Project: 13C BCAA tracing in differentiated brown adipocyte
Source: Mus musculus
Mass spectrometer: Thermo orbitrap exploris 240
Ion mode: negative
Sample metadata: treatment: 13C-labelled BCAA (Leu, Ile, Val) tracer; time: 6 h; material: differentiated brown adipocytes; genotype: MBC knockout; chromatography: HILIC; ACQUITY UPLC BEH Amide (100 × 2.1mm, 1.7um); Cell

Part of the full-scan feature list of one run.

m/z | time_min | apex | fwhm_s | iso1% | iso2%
313.931 | 6.37 | 6.5e4 | 5 | - | -
185.020 | 6.38 | 7.4e5 | 3 | - | -
305.045 | 6.38 | 5.4e5 | 4 | 13 | -
115.004 | 6.38 | 1.8e5 | 3 | - | -
203.029 | 6.38 | 1.8e5 | 5 | - | -
114.020 | 6.38 | 1.2e5 | 4 | - | -
123.902 | 6.38 | 9.4e4 | 24 | - | -
114.936 | 6.38 | 6.4e4 | 12 | - | -
181.009 | 6.39 | 3.6e5 | 15 | - | -
204.971 | 6.39 | 2.2e5 | 5 | - | -
143.021 | 6.39 | 1.9e5 | 2 | - | -
352.945 | 6.39 | 1.5e5 | 3 | - | -
270.943 | 6.39 | 9.9e4 | 2 | - | -
556.944 | 6.39 | 6.5e4 | 2 | - | -
134.047 | 6.41 | 5.9e5 | 5 | - | -
286.974 | 6.41 | 3.0e5 | 4 | - | -
434.948 | 6.41 | 1.9e5 | 3 | - | -
232.979 | 6.41 | 1.7e5 | 6 | - | -
94.981 | 6.41 | 1.7e5 | 25 | - | -
239.077 | 6.42 | 8.0e5 | 3 | - | -
143.991 | 6.42 | 6.7e5 | 7 | - | -
450.980 | 6.42 | 6.3e5 | 12 | - | -
598.955 | 6.42 | 4.0e5 | 9 | - | -
159.030 | 6.42 | 2.6e5 | 7 | - | -
116.973 | 6.42 | 1.8e5 | 7 | - | -
553.012 | 6.44 | 9.0e5 | 5 | - | -
614.986 | 6.44 | 7.3e5 | 6 | - | -
334.050 | 6.44 | 6.1e5 | 4 | - | -
416.052 | 6.44 | 5.1e5 | 4 | - | -
252.047 | 6.44 | 4.3e5 | 4 | - | -
565.969 | 6.44 | 4.0e5 | 6 | - | -
721.959 | 6.44 | 3.5e5 | 5 | 45 | -
729.976 | 6.44 | 3.5e5 | 5 | - | -
606.971 | 6.44 | 3.3e5 | 5 | - | -
587.476 | 6.44 | 3.1e5 | 4 | - | -
688.973 | 6.44 | 2.8e5 | 5 | - | -
73.000 | 6.44 | 2.6e5 | 3 | - | -
194.989 | 6.44 | 1.8e5 | 3 | - | -
815.944 | 6.44 | 1.7e5 | 5 | - | -
681.459 | 6.44 | 1.7e5 | 5 | - | -
329.988 | 6.44 | 1.4e5 | 8 | - | -
335.034 | 6.44 | 1.3e5 | 5 | - | -
720.950 | 6.44 | 1.2e5 | 8 | - | -
70.338 | 6.45 | 1.0e6 | 3 | - | -
124.002 | 6.45 | 9.9e5 | 6 | - | -
762.961 | 6.45 | 9.9e5 | 5 | 15 | -
657.498 | 6.45 | 9.7e5 | 3 | 88 | -
844.964 | 6.45 | 9.7e5 | 3 | 16 | -
575.496 | 6.45 | 9.6e5 | 3 | - | -
553.988 | 6.45 | 9.0e5 | 4 | - | -
832.984 | 6.45 | 7.7e5 | 3 | - | -
203.074 | 6.45 | 7.4e5 | 5 | - | -
696.989 | 6.45 | 7.3e5 | 5 | - | -
619.020 | 6.45 | 7.3e5 | 3 | - | -
604.015 | 6.45 | 7.0e5 | 3 | - | -
594.990 | 6.45 | 7.0e5 | 4 | 47 | -
803.963 | 6.45 | 6.2e5 | 4 | - | -
862.004 | 6.45 | 6.0e5 | 3 | - | -
616.496 | 6.45 | 5.9e5 | 4 | 76 | -
532.983 | 6.45 | 5.6e5 | 9 | - | -
873.986 | 6.45 | 5.4e5 | 3 | 82 | -
751.482 | 6.45 | 5.1e5 | 5 | - | -
171.027 | 6.45 | 5.0e5 | 5 | - | -
763.463 | 6.45 | 4.5e5 | 3 | - | -
778.992 | 6.45 | 4.2e5 | 5 | - | -
792.483 | 6.45 | 4.1e5 | 4 | - | -
647.972 | 6.45 | 4.1e5 | 5 | - | -
534.494 | 6.45 | 3.7e5 | 3 | - | -
498.056 | 6.45 | 3.3e5 | 4 | - | -
845.466 | 6.45 | 3.3e5 | 3 | - | -
676.993 | 6.45 | 3.0e5 | 3 | - | -
96.757 | 6.45 | 2.8e5 | 3 | - | -
658.976 | 6.45 | 2.5e5 | 5 | - | -
320.997 | 6.45 | 2.3e5 | 5 | - | -
822.983 | 6.45 | 1.7e5 | 4 | - | -
82.003 | 6.45 | 1.7e5 | 5 | - | -
396.971 | 6.45 | 1.5e5 | 5 | - | -
884.958 | 6.45 | 1.3e5 | 5 | - | -
733.940 | 6.45 | 1.1e5 | 6 | - | -
610.069 | 6.46 | 1.0e6 | 3 | - | -
586.974 | 6.46 | 9.7e5 | 5 | - | -
680.958 | 6.46 | 7.2e5 | 6 | - | -
698.500 | 6.46 | 6.9e5 | 5 | - | -
203.087 | 6.46 | 6.6e5 | 5 | - | -
768.523 | 6.46 | 6.4e5 | 3 | - | -
635.992 | 6.46 | 5.8e5 | 4 | - | -
545.973 | 6.46 | 5.3e5 | 6 | - | -
512.986 | 6.46 | 4.8e5 | 5 | - | -
635.015 | 6.46 | 4.2e5 | 4 | - | -
628.477 | 6.46 | 4.2e5 | 4 | - | -
504.971 | 6.46 | 4.0e5 | 6 | - | -
331.000 | 6.46 | 3.7e5 | 3 | - | -
645.517 | 6.46 | 3.1e5 | 3 | - | -
485.003 | 6.46 | 2.1e5 | 4 | - | -
388.021 | 6.46 | 2.0e5 | 4 | - | -
802.954 | 6.46 | 1.9e5 | 6 | - | -
804.464 | 6.46 | 1.8e5 | 4 | - | -
886.467 | 6.46 | 1.5e5 | 6 | - | -
413.003 | 6.46 | 1.5e5 | 4 | - | -
493.491 | 6.46 | 1.5e5 | 5 | - | -
128.005 | 6.46 | 1.3e5 | 6 | - | -
642.981 | 6.46 | 1.2e5 | 4 | - | -
618.951 | 6.46 | 1.2e5 | 7 | - | -
119.017 | 6.48 | 6.5e5 | 6 | - | -
304.039 | 6.48 | 4.6e5 | 4 | - | -
386.042 | 6.48 | 4.6e5 | 3 | - | -
468.045 | 6.48 | 3.3e5 | 3 | - | -
639.956 | 6.48 | 3.2e5 | 6 | - | -
557.954 | 6.48 | 2.5e5 | 6 | - | -
550.048 | 6.48 | 1.6e5 | 3 | - | -
122.022 | 6.49 | 7.4e5 | 9 | - | -
222.036 | 6.49 | 3.7e5 | 3 | - | -
74.025 | 6.49 | 3.4e5 | 4 | - | -
72.009 | 6.49 | 3.4e5 | 3 | - | -
142.996 | 6.49 | 2.4e5 | 12 | - | -
786.923 | 6.49 | 1.9e5 | 3 | - | -
651.937 | 6.49 | 1.2e5 | 3 | - | -
281.108 | 6.51 | 5.8e5 | 8 | 12 | -
368.976 | 6.51 | 4.2e5 | 17 | 9 | -
516.952 | 6.51 | 3.3e5 | 12 | - | -
158.043 | 6.51 | 2.4e5 | 7 | - | -
638.947 | 6.51 | 1.5e5 | 6 | - | -
704.919 | 6.51 | 1.4e5 | 4 | - | -
100.986 | 6.51 | 1.1e5 | 11 | - | -
536.948 | 6.51 | 1.1e5 | 3 | - | -
528.932 | 6.51 | 1.1e5 | 5 | - | -
114.936 | 6.51 | 7.3e4 | 4 | - | -
548.929 | 6.51 | 7.2e4 | 3 | - | -
204.971 | 6.52 | 3.4e5 | 16 | - | -
434.948 | 6.52 | 2.5e5 | 10 | 14 | -
202.033 | 6.52 | 1.5e5 | 7 | - | -
622.916 | 6.52 | 1.2e5 | 6 | - | -
270.943 | 6.52 | 1.1e5 | 10 | - | -
556.944 | 6.52 | 9.2e4 | 9 | - | -
516.460 | 6.52 | 7.2e4 | 5 | - | -
487.931 | 6.52 | 6.6e4 | 3 | - | -
492.007 | 6.52 | 6.2e4 | 12 | - | -
286.974 | 6.54 | 3.1e5 | 15 | - | -
352.945 | 6.54 | 1.6e5 | 11 | - | -
103.004 | 6.54 | 1.6e5 | 4 | - | -
521.102 | 6.54 | 1.1e5 | 3 | - | -
540.913 | 6.54 | 1.1e5 | 7 | - | -
220.119 | 6.54 | 8.9e4 | 3 | - | -
483.966 | 6.54 | 7.2e4 | 5 | - | -
165.019 | 6.55 | 5.9e5 | 5 | 8 | -
286.060 | 6.56 | 1.6e5 | 4 | - | -
265.083 | 6.58 | 2.0e5 | 4 | - | -
74.025 | 6.59 | 6.1e5 | 2 | - | -
172.958 | 6.60 | 9.9e5 | 3 | - | -
156.028 | 6.62 | 3.9e5 | 4 | - | -
292.016 | 6.62 | 2.3e5 | 7 | - | -
309.040 | 6.62 | 2.1e5 | 5 | 13 | -
232.979 | 6.62 | 1.4e5 | 12 | - | -
193.035 | 6.62 | 1.4e5 | 11 | - | -
196.994 | 6.62 | 1.3e5 | 12 | - | -
120.029 | 6.62 | 1.1e5 | 12 | - | -
247.990 | 6.62 | 1.0e5 | 3 | - | -
232.925 | 6.62 | 8.0e4 | 12 | - | -
114.936 | 6.62 | 7.7e4 | 5 | - | -
315.081 | 6.62 | 7.7e4 | 12 | - | -
159.002 | 6.62 | 6.8e4 | 3 | - | -
155.002 | 6.63 | 6.5e5 | 8 | - | -
194.906 | 6.63 | 4.7e5 | 7 | - | -
154.947 | 6.63 | 1.3e5 | 12 | - | -
521.102 | 6.63 | 1.2e5 | 4 | - | -
126.905 | 6.63 | 9.1e4 | 25 | - | -
173.957 | 6.63 | 8.5e4 | 12 | - | -
398.178 | 6.63 | 7.5e4 | 6 | - | -
181.048 | 6.63 | 6.7e4 | 19 | - | -
174.955 | 6.63 | 6.6e4 | 12 | - | -
316.061 | 6.63 | 6.4e4 | 2 | - | -
116.929 | 6.65 | 2.6e5 | 39 | - | -
302.073 | 6.66 | 2.4e5 | 5 | - | -
131.046 | 6.67 | 8.3e4 | 4 | - | -
246.059 | 6.67 | 8.2e4 | 13 | - | -
195.906 | 6.67 | 7.8e4 | 30 | - | -
212.068 | 6.67 | 6.6e4 | 3 | - | -
102.028 | 6.69 | 3.6e5 | 4 | - | -
248.999 | 6.69 | 2.4e5 | 4 | 16 | 16
166.996 | 6.69 | 2.3e5 | 4 | 14 | 16
331.003 | 6.69 | 1.0e5 | 4 | 19 | -
103.031 | 6.69 | 9.5e4 | 3 | - | -
370.994 | 6.69 | 6.2e4 | 4 | - | -
73.057 | 6.70 | 7.0e5 | 4 | 7 | -
115.040 | 6.70 | 3.1e5 | 4 | 15 | -
288.992 | 6.70 | 8.5e4 | 4 | - | -
71.050 | 6.70 | 7.9e4 | 3 | - | -
272.883 | 6.70 | 7.3e4 | 25 | - | -
335.067 | 6.71 | 9.0e4 | 3 | - | -
143.035 | 6.71 | 8.4e4 | 5 | - | -
166.062 | 6.73 | 1.7e5 | 7 | - | -
228.064 | 6.73 | 1.3e5 | 3 | - | -
203.056 | 6.73 | 8.6e4 | 3 | - | -
161.046 | 6.74 | 3.5e5 | 26 | 12 | 10
164.039 | 6.74 | 2.6e5 | 7 | - | -
262.955 | 6.74 | 8.5e4 | 12 | - | -
246.042 | 6.74 | 7.0e4 | 3 | - | -
169.073 | 6.76 | 8.0e4 | 6 | - | -
241.093 | 6.77 | 9.5e4 | 4 | - | -
155.002 | 6.78 | 7.3e5 | 9 | - | -
